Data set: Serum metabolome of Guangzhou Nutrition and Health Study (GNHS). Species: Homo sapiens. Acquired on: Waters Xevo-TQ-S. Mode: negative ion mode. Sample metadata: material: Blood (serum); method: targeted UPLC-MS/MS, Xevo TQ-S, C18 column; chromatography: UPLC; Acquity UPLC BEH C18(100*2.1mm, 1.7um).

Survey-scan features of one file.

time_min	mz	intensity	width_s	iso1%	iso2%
1.84	209.900	1.9e3	2	-	-
1.85	179.900	6.8e4	2	-	-
1.85	300.000	3.1e4	4	-	-
1.88	263.000	1.1e5	4	-	-
1.92	322.000	9.8e1	2	-	-
2.02	209.900	6.8e3	1	-	-
2.02	307.900	1.4e2	2	-	-
2.04	270.000	1.3e5	5	-	-
2.04	251.000	3.0e3	2	-	-
2.08	237.000	5.9e3	1	-	-
2.09	251.000	6.5e3	2	-	-
2.11	179.900	3.5e4	1	-	-
2.12	270.000	1.4e5	4	-	-
2.13	209.900	1.7e4	2	-	-
2.13	263.000	9.5e3	1	-	-
2.14	300.000	3.3e4	6	-	-
2.19	179.900	3.5e4	2	-	-
2.19	263.000	1.0e4	2	-	-
2.22	237.000	2.5e4	2	-	-
2.23	443.100	5.4e4	5	-	-
2.26	251.000	1.3e4	2	-	-
2.28	270.000	2.3e3	1	-	-
2.30	237.000	1.7e4	1	-	-
2.30	443.100	3.9e3	2	-	-
2.32	179.900	6.2e4	2	-	-
2.32	239.900	6.7e5	4	-	-
2.32	270.000	1.6e3	2	-	-
2.34	209.900	9.6e3	3	-	-
2.37	209.900	9.5e3	1	-	-
2.37	300.000	3.2e4	1	-	-
2.40	307.900	1.3e4	3	-	-
2.41	237.000	3.5e3	1	-	-
2.45	300.000	1.3e4	2	-	-
2.49	237.000	1.5e5	5	-	-
2.51	300.000	1.5e4	1	-	-
2.55	179.900	6.8e4	1	-	-
2.55	300.000	1.5e4	1	-	-
2.56	263.000	2.5e4	1	-	-
2.59	237.000	5.8e3	1	-	-
2.60	300.000	1.8e4	3	-	-
2.62	263.000	9.7e4	3	-	-
2.62	251.000	1.4e4	1	-	-
2.63	280.900	6.2e4	2	-	-
2.65	251.000	2.2e4	1	-	-
2.65	237.000	2.0e3	2	-	-
2.68	209.900	3.7e5	4	-	-
2.71	300.000	2.5e4	1	-	-
2.74	263.000	1.1e5	5	-	-
2.74	307.900	1.5e3	1	-	-
2.79	325.900	7.8e3	2	-	-
2.79	251.000	1.5e5	4	-	-
2.85	325.900	2.7e3	1	-	-
2.87	300.000	1.7e4	1	-	-
2.94	300.000	1.7e4	3	-	-
2.98	325.900	2.0e4	2	-	-
